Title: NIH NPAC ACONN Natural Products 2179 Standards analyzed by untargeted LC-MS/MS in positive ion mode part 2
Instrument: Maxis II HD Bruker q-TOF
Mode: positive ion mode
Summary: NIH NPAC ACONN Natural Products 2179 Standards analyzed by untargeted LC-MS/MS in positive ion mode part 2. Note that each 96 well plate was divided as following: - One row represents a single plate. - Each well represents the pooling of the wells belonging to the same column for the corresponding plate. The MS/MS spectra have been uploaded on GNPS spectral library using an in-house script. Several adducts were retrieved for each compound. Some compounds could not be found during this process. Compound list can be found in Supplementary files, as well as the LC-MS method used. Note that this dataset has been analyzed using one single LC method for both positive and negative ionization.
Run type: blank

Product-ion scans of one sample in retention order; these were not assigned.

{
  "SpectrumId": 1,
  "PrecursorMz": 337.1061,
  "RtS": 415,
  "m_z": [137.1295, 191.8747, 195.0506, 268.9989, 269.1404, 337.1061],
  "int": [9, 9, 11, 5, 5, 100]
}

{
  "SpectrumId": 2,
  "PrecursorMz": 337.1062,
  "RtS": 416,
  "m_z": [121.0964, 152.0648, 203.1062, 232.8755, 245.1662, 296.3021, 337.1087],
  "int": [9, 13, 9, 5, 9, 10, 100]
}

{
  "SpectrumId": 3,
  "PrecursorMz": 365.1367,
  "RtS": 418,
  "m_z": [146.1011, 158.9622, 161.0184, 163.0019, 193.0838, 226.2388, 228.9775, 241.2009, 291.0857, 293.1346, 324.3567, 365.1369],
  "int": [15, 8, 7, 5, 7, 6, 4, 6, 5, 5, 3, 100]
}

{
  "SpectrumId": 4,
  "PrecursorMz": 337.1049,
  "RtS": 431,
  "m_z": [132.9905, 137.0971, 153.0016, 156.9895, 157.0164, 207.1129, 296.3156, 337.1058],
  "int": [6, 12, 12, 12, 12, 14, 11, 100]
}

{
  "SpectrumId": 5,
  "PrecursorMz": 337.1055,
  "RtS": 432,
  "m_z": [132.0817, 135.0058, 159.0359, 206.9818, 228.0061, 236.1452, 268.9595, 337.1056],
  "int": [6, 8, 8, 7, 9, 10, 8, 100]
}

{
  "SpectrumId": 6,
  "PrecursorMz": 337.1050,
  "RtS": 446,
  "m_z": [83.0859, 95.0904, 116.9849, 135.0046, 196.8654, 201.0123, 203.0642, 205.0795, 241.2432, 266.1856, 269.1813, 296.3246, 337.1012],
  "int": [10, 26, 10, 8, 4, 10, 7, 6, 8, 5, 6, 7, 100]
}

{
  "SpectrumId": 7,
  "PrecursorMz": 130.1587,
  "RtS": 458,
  "m_z": [117.7755, 130.1597],
  "int": [14, 100]
}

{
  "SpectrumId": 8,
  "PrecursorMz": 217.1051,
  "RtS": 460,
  "m_z": [80.9478, 82.9430, 93.9549, 117.0550, 199.0890, 217.1055],
  "int": [16, 5, 7, 9, 3, 100]
}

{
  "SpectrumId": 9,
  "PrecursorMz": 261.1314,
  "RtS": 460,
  "m_z": [79.0490, 91.0567, 104.0620, 107.9671, 119.0849, 120.0440, 125.0610, 132.0566, 133.0643, 134.0661, 146.0603, 149.0641, 151.0757, 162.1004, 164.1098, 170.9658, 170.9954, 179.0495, 189.0885, 206.1176, 217.0984, 226.1510, 235.0819, 238.8805, 245.1279, 245.1555, 256.8924, 261.1313],
  "int": [2, 3, 3, 2, 2, 2, 3, 2, 6, 4, 3, 3, 2, 3, 3, 3, 12, 3, 2, 3, 3, 4, 2, 6, 2, 2, 3, 100]
}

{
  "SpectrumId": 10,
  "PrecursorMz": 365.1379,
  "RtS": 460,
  "m_z": [105.0318, 115.9639, 149.1213, 161.0216, 162.9987, 177.0679, 231.0319, 236.0095, 243.0941, 298.9984, 323.9806, 324.3641, 365.1380],
  "int": [5, 4, 5, 6, 4, 2, 3, 4, 10, 4, 3, 3, 100]
}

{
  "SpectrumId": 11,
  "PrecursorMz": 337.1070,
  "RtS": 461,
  "m_z": [71.0861, 74.0961, 128.9518, 134.0155, 135.0007, 191.1843, 193.0792, 198.1828, 269.0767, 319.1873, 337.1042],
  "int": [10, 7, 6, 10, 6, 5, 7, 7, 10, 9, 100]
}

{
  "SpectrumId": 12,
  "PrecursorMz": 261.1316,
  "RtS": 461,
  "m_z": [91.0540, 95.0230, 103.0520, 105.0747, 107.0470, 109.0504, 121.0659, 128.0633, 131.0828, 132.0548, 133.0678, 133.1029, 135.0033, 135.0770, 137.0601, 143.0872, 148.0783, 161.0960, 162.0977, 165.0966, 166.2151, 170.9916, 179.0775, 189.0938, 204.1081, 245.1520, 259.1361, 261.1313],
  "int": [4, 2, 3, 3, 2, 2, 5, 4, 2, 5, 2, 2, 4, 2, 2, 2, 4, 5, 2, 2, 3, 2, 3, 10, 2, 5, 3, 100]
}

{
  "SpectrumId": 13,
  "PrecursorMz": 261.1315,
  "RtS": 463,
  "m_z": [79.0542, 91.0538, 93.0707, 94.0402, 105.0413, 105.0697, 107.0483, 119.0846, 121.0599, 122.0584, 128.0613, 131.0491, 132.0547, 133.0645, 135.0735, 143.0869, 145.0664, 147.0752, 161.0968, 164.0884, 178.1153, 180.0757, 189.0951, 193.1245, 204.1012, 206.0925, 220.1700, 261.1298],
  "int": [5, 6, 3, 3, 5, 14, 17, 5, 3, 4, 4, 4, 6, 11, 3, 3, 10, 5, 12, 3, 3, 4, 3, 3, 7, 4, 4, 100]
}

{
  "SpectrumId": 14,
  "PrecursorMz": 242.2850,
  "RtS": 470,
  "m_z": [84.9608, 88.0720, 103.9560, 114.9544, 115.9760, 116.0895, 116.9723, 125.9901, 131.9787, 132.9681, 133.9740, 145.9882, 149.9928, 155.0045, 159.9696, 170.9622, 171.9657, 177.1730, 177.9816, 180.9833, 190.9980, 191.8890, 205.0051, 206.8632, 213.1281, 216.8571, 226.8970, 242.2882],
  "int": [7, 8, 6, 7, 18, 5, 7, 7, 7, 5, 15, 6, 6, 7, 23, 10, 5, 8, 5, 5, 9, 5, 7, 8, 8, 5, 33, 100]
}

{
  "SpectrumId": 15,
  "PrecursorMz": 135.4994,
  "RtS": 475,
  "m_z": [70.9588, 71.9295, 72.9362, 76.9970, 77.9908, 78.0387, 79.0209, 86.0057, 86.9928, 87.0445, 87.9065, 87.9265, 88.9159, 88.9718, 89.9225, 90.9474, 91.9439, 95.0096, 95.8882, 95.9992, 97.0118, 100.9412, 104.0140, 105.0064, 107.9504, 108.9576, 116.9062, 126.9716],
  "int": [8, 9, 24, 7, 11, 3, 8, 9, 44, 4, 11, 7, 4, 4, 4, 31, 3, 100, 4, 60, 5, 31, 33, 5, 4, 31, 12, 6]
}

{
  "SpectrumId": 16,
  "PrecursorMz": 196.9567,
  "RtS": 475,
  "m_z": [72.9337, 79.0247, 89.9435, 90.9404, 100.9423, 108.9589, 113.9634, 118.9428, 119.9299, 120.9384, 122.0389, 122.9147, 127.9725, 130.9066, 131.0851, 134.9550, 135.9600, 136.9235, 136.9430, 138.9389, 145.9318, 148.9271, 152.9655, 159.0098, 168.9604, 187.0031, 187.8822, 193.8999],
  "int": [9, 25, 11, 23, 9, 23, 10, 18, 19, 11, 7, 13, 8, 9, 10, 100, 8, 7, 12, 11, 9, 11, 73, 10, 32, 9, 9, 13]
}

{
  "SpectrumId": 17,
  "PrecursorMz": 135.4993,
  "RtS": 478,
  "m_z": [71.9271, 72.9349, 77.9882, 78.9993, 79.0198, 85.9859, 86.0021, 86.9930, 87.9208, 87.9980, 88.9149, 89.9844, 90.9478, 95.0085, 95.9982, 100.9421, 104.0142, 105.0058, 106.9216, 106.9813, 107.9721, 108.9583, 112.9039, 116.0076, 116.9080, 117.9127, 125.0104, 125.9564],
  "int": [11, 59, 26, 7, 13, 4, 8, 100, 4, 4, 5, 6, 33, 82, 66, 9, 65, 4, 6, 8, 4, 34, 5, 6, 10, 9, 5, 8]
}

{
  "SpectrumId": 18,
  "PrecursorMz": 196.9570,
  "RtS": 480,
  "m_z": [71.9234, 72.9357, 79.0189, 80.0190, 88.9503, 90.9505, 91.9653, 97.0049, 102.0401, 108.9575, 119.9268, 124.9364, 125.0025, 134.9558, 135.9588, 138.9381, 138.9551, 143.0129, 143.9828, 150.9514, 150.9829, 152.9687, 152.9914, 166.9849, 168.9559, 170.9596, 186.9964, 196.9587],
  "int": [12, 20, 9, 13, 20, 17, 10, 14, 13, 13, 13, 9, 16, 100, 14, 9, 12, 23, 9, 36, 11, 18, 12, 9, 10, 13, 13, 24]
}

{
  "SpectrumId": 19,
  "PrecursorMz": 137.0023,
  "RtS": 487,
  "m_z": [72.9367, 74.9367, 74.9714, 76.9960, 77.9865, 78.0144, 86.0013, 86.9927, 87.9960, 89.0037, 91.1140, 95.0091, 95.1017, 95.9992, 97.0013, 100.9921, 101.9973, 102.9528, 104.0152, 105.0112, 108.0153, 109.9888, 110.9846, 116.0065, 118.9083, 118.9449, 126.0040, 128.9375],
  "int": [2, 3, 4, 6, 33, 4, 19, 78, 3, 3, 2, 76, 3, 100, 6, 6, 7, 10, 54, 3, 3, 3, 2, 17, 3, 3, 5, 3]
}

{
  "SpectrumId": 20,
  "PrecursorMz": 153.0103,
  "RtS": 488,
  "m_z": [78.9956, 79.0187, 88.9502, 88.9871, 90.9467, 97.0075, 100.9405, 101.0156, 104.9631, 104.9951, 107.9801, 108.9540, 108.9864, 110.0204, 118.0160, 122.9413, 122.9681, 123.0082, 124.9827, 132.0168, 133.9304, 137.9306, 138.9500, 139.0005, 140.9798, 141.0146, 141.9905, 150.9542],
  "int": [24, 5, 4, 4, 17, 100, 4, 15, 6, 18, 4, 4, 6, 5, 13, 6, 6, 18, 5, 7, 4, 4, 6, 6, 30, 20, 6, 4]
}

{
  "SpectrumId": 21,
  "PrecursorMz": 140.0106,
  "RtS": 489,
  "m_z": [78.9804, 79.0193, 80.9464, 87.0077, 88.9841, 95.0019, 95.9765, 96.0085, 97.0070, 98.9815, 99.0044, 100.9954, 101.9798, 110.0086, 115.0171, 119.0126, 123.9744, 124.9649, 125.9728, 126.9979],
  "int": [8, 9, 9, 6, 7, 7, 5, 11, 100, 5, 67, 10, 10, 10, 8, 10, 5, 22, 14, 12]
}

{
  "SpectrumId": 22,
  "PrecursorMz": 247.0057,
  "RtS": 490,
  "m_z": [90.9040, 90.9457, 93.9479, 105.0460, 123.9243, 124.9994, 125.9726, 126.9252, 137.9226, 140.9956, 141.0135, 143.0123, 143.9837, 151.1388, 153.8937, 159.0071, 160.0129, 161.9953, 168.9191, 168.9921, 171.9045, 171.9785, 185.0030, 186.9277, 187.0018, 188.0076, 189.9134, 204.9399],
  "int": [16, 3, 2, 4, 3, 13, 8, 8, 2, 12, 5, 55, 39, 3, 16, 100, 3, 7, 17, 19, 28, 5, 5, 31, 72, 3, 8, 13]
}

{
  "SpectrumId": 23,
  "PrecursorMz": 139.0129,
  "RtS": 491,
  "m_z": [70.9764, 77.9855, 78.9962, 79.0206, 86.9915, 88.9624, 88.9913, 95.0077, 95.9985, 96.9729, 97.0064, 97.9921, 99.0003, 102.9485, 104.0117, 104.9930, 105.9673, 106.0023, 106.9740, 110.0144, 115.0176, 116.9645, 119.9147, 122.9733, 125.9585],
  "int": [4, 4, 23, 3, 10, 3, 9, 25, 12, 3, 100, 10, 13, 3, 14, 3, 3, 6, 2, 9, 8, 2, 2, 7, 8]
}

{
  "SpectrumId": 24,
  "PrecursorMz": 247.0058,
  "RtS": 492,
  "m_z": [78.9932, 90.9026, 99.0022, 108.9140, 125.0023, 125.9729, 135.9318, 140.9960, 143.0109, 143.9842, 144.9377, 149.0184, 153.8915, 153.9673, 157.0104, 158.9839, 159.0077, 168.9158, 168.9904, 169.9102, 171.9031, 171.9774, 186.9287, 187.0014, 187.9282, 188.0040, 189.9151, 204.9346],
  "int": [5, 10, 3, 5, 18, 8, 4, 10, 45, 39, 4, 4, 12, 5, 7, 10, 100, 34, 44, 7, 30, 11, 43, 64, 4, 5, 15, 4]
}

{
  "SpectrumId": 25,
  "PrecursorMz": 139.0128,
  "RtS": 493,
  "m_z": [69.9960, 78.9956, 79.0197, 86.9920, 87.0301, 87.0634, 87.9929, 88.9897, 90.9090, 90.9886, 94.9704, 95.0099, 96.0003, 97.0074, 97.0423, 97.9941, 99.0030, 100.9700, 104.0140, 105.9484, 106.9749, 109.0095, 109.9637, 122.9713, 123.9743, 124.9461, 124.9658, 132.9695],
  "int": [3, 32, 8, 9, 5, 4, 7, 5, 3, 4, 8, 18, 9, 100, 4, 3, 7, 4, 6, 3, 5, 3, 3, 4, 7, 4, 5, 4]
}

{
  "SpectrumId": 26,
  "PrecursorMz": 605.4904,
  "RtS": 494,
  "m_z": [123.9925, 137.9209, 144.9883, 152.9476, 153.9411, 155.9336, 168.9583, 170.9581, 172.9587, 173.9433, 187.9712, 188.9668, 247.9285, 249.8985, 320.9152, 321.9277, 418.8534, 527.4684, 536.4818, 544.9938, 545.4922, 545.9978, 546.4926, 565.9105, 566.4900, 575.0179, 575.4788, 576.4879],
  "int": [8, 5, 4, 39, 7, 16, 6, 100, 8, 5, 8, 12, 5, 4, 5, 5, 5, 6, 7, 11, 39, 10, 8, 5, 7, 4, 11, 6]
}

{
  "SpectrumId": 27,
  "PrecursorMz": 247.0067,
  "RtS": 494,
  "m_z": [72.9393, 78.9967, 79.0209, 80.9917, 90.9006, 97.0109, 109.9787, 123.0047, 125.0021, 125.9724, 126.9261, 140.9955, 143.0138, 143.9839, 144.0164, 153.8944, 159.0069, 166.9951, 168.9167, 168.9925, 170.8983, 171.9034, 185.0060, 186.9268, 187.0015, 188.9340, 189.9177, 204.9423],
  "int": [4, 3, 5, 5, 7, 4, 7, 4, 13, 6, 12, 19, 36, 32, 3, 13, 100, 8, 15, 24, 5, 21, 7, 30, 60, 4, 13, 6]
}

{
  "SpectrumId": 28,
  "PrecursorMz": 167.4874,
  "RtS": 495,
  "m_z": [72.9365, 78.9964, 79.0225, 88.0092, 88.9672, 90.9480, 97.0096, 100.0000, 101.9985, 108.0113, 108.9558, 109.0043, 111.0046, 116.9107, 117.0294, 120.9827, 123.9915, 134.9193, 134.9558, 138.0162, 138.9948, 139.9208, 150.9491, 152.9313, 152.9673, 153.9984, 155.9567, 157.0138],
  "int": [20, 16, 23, 13, 10, 48, 22, 30, 100, 12, 23, 17, 11, 22, 10, 10, 25, 21, 76, 15, 13, 10, 24, 26, 29, 10, 17, 31]
}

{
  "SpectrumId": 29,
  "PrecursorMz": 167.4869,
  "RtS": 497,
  "m_z": [78.9969, 79.0187, 84.9585, 88.9662, 90.9477, 95.0132, 97.0087, 100.0009, 101.9982, 106.9918, 108.0171, 108.9576, 109.0055, 110.0079, 116.9103, 120.9796, 123.0070, 123.9920, 134.9211, 134.9575, 138.0208, 140.0014, 150.9541, 151.9459, 152.9295, 152.9672, 155.9574, 157.0118],
  "int": [14, 30, 11, 11, 41, 12, 22, 29, 42, 13, 11, 19, 28, 22, 24, 11, 11, 21, 18, 100, 24, 16, 32, 15, 26, 26, 27, 19]
}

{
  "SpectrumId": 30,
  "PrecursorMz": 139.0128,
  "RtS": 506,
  "m_z": [71.9295, 78.9956, 79.0188, 81.0509, 86.9915, 88.9912, 93.9896, 95.0097, 96.0020, 97.0086, 99.0049, 102.9947, 104.0006, 104.0151, 104.9594, 108.9918, 118.0187, 120.9915, 122.9701, 125.9634],
  "int": [4, 26, 4, 6, 8, 10, 7, 23, 8, 100, 13, 5, 6, 10, 4, 9, 3, 9, 13, 7]
}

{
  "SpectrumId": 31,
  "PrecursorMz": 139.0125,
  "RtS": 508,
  "m_z": [77.8999, 78.9963, 79.0218, 79.9829, 80.0237, 86.9906, 88.9951, 94.9753, 95.0105, 95.9972, 97.0071, 98.0083, 104.9570, 104.9927, 105.0144, 109.0098, 109.9736, 114.9688, 115.0165, 116.0056, 116.9606, 117.0116, 120.0233, 122.9690, 123.9770, 132.9637],
  "int": [5, 26, 9, 5, 4, 27, 12, 6, 17, 8, 100, 9, 4, 5, 4, 12, 4, 5, 5, 5, 4, 4, 4, 12, 4, 2]
}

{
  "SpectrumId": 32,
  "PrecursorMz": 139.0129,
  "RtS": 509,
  "m_z": [77.9863, 78.9961, 79.0216, 85.9439, 85.9602, 86.0039, 86.9911, 87.9279, 87.9912, 88.9917, 93.9758, 95.0063, 95.9983, 97.0058, 101.9937, 103.9459, 104.9650, 105.0150, 111.0135, 115.0133, 116.0113, 122.9701, 124.9883, 125.9706],
  "int": [5, 33, 28, 7, 6, 6, 10, 4, 13, 15, 3, 41, 33, 100, 6, 2, 5, 6, 5, 7, 9, 25, 4, 5]
}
